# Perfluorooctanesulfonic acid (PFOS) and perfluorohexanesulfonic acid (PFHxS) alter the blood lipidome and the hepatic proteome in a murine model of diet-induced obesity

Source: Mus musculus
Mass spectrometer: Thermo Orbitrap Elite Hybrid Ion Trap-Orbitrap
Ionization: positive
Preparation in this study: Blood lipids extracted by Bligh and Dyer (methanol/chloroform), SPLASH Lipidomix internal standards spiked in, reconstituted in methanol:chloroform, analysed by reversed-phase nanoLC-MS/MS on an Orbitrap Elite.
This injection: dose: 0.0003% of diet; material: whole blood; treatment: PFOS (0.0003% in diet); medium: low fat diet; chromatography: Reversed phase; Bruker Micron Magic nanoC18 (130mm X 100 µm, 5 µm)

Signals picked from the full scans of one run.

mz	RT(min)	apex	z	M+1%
566.052	43.24	1.7e3	-	-
355.472	43.24	1.6e3	3	64
414.063	43.24	1.6e3	-	-
354.596	43.24	1.5e3	-	-
355.556	43.24	1.5e3	-	-
857.183	43.24	1.3e3	-	-
390.112	43.24	1.2e3	-	-
355.586	43.24	1.0e3	-	-
354.622	43.30	1.7e3	-	-
355.543	43.30	1.6e3	-	-
354.701	43.30	1.4e3	-	-
355.531	43.36	2.0e3	-	-
354.795	43.36	1.6e3	-	-
355.378	43.36	1.6e3	-	-
354.606	43.39	1.7e3	-	-
581.121	43.39	1.3e3	-	-
873.553	43.41	1.6e3	-	-
355.399	43.41	1.6e3	-	-
387.293	43.41	1.5e3	-	-
354.778	43.41	1.2e3	-	-
807.544	43.41	1.2e3	-	-
587.412	43.41	1.0e3	-	-
895.597	43.41	9.4e2	-	-
757.025	43.41	8.6e2	-	-
499.360	43.41	8.2e2	-	-
353.267	43.43	6.3e3	-	-
362.341	43.43	2.5e3	-	-
829.527	43.43	1.3e3	-	-
917.579	43.43	9.7e2	-	-
355.346	43.47	1.2e3	-	-
453.219	43.57	1.6e3	-	-
675.378	43.57	1.2e3	-	-
411.172	43.57	9.7e2	-	-
559.130	43.63	8.8e3	1	46
478.190	43.63	1.2e3	-	-
693.144	43.63	1.1e3	-	-
567.270	43.63	1.0e3	-	-
453.141	43.71	1.0e4	1	26
613.426	43.71	3.7e3	-	-
657.453	43.71	3.2e3	-	-
745.505	43.71	3.0e3	-	-
701.479	43.71	2.6e3	-	-
402.988	43.71	1.9e3	-	-
570.404	43.71	1.6e3	-	-
355.327	43.71	1.6e3	-	-
354.653	43.71	1.6e3	-	-
355.427	43.71	1.4e3	-	-
768.153	43.71	1.2e3	-	-
553.016	43.71	1.1e3	-	-
626.039	43.71	1.1e3	-	-
916.193	43.71	1.0e3	-	-
483.133	43.77	1.4e4	1	27
789.532	43.77	2.5e3	-	-
355.479	43.77	2.4e3	-	-
833.558	43.77	2.1e3	-	-
858.184	43.77	1.8e3	1	68
602.312	43.77	1.7e3	-	-
519.101	43.77	1.5e3	-	-
437.323	43.77	1.3e3	-	-
354.572	43.77	9.9e2	-	-
538.143	43.77	9.4e2	-	-
355.671	43.77	9.4e2	-	-
355.467	43.83	1.9e3	-	-
1302.317	43.83	1.1e3	-	-
458.971	43.83	1.1e3	-	-
376.260	43.83	8.2e2	-	-
354.799	43.88	1.5e3	-	-
497.166	43.88	1.2e3	-	-
782.186	43.96	7.5e3	-	-
603.156	43.96	6.2e3	1	28
734.568	43.96	4.3e3	-	-
631.190	43.96	4.0e3	1	34
355.523	43.96	3.9e3	-	-
385.235	43.96	3.6e3	-	-
913.192	43.96	3.5e3	1	73
469.117	43.96	3.5e3	-	-
711.164	43.96	3.4e3	-	-
411.097	43.96	3.3e3	-	-
619.097	43.96	3.2e3	1	44
908.257	43.96	3.0e3	-	-
693.115	43.96	2.9e3	1	48
776.231	43.96	2.9e3	-	-
857.184	43.96	2.5e3	-	-
433.065	43.96	2.5e3	-	-
355.383	43.96	2.4e3	-	-
444.104	43.96	2.3e3	-	-
619.133	43.96	2.2e3	-	-
754.174	43.96	2.2e3	-	-
859.163	43.96	2.0e3	1	65
354.577	43.96	2.0e3	-	-
443.068	43.96	2.0e3	-	-
355.560	43.96	1.8e3	-	-
927.267	43.96	1.8e3	-	-
1299.318	43.96	1.8e3	-	-
597.152	43.96	1.8e3	-	-
647.182	43.96	1.8e3	-	-
513.143	43.96	1.7e3	-	-
508.083	43.96	1.6e3	-	-
476.039	43.96	1.6e3	-	-
544.338	43.96	1.6e3	-	-
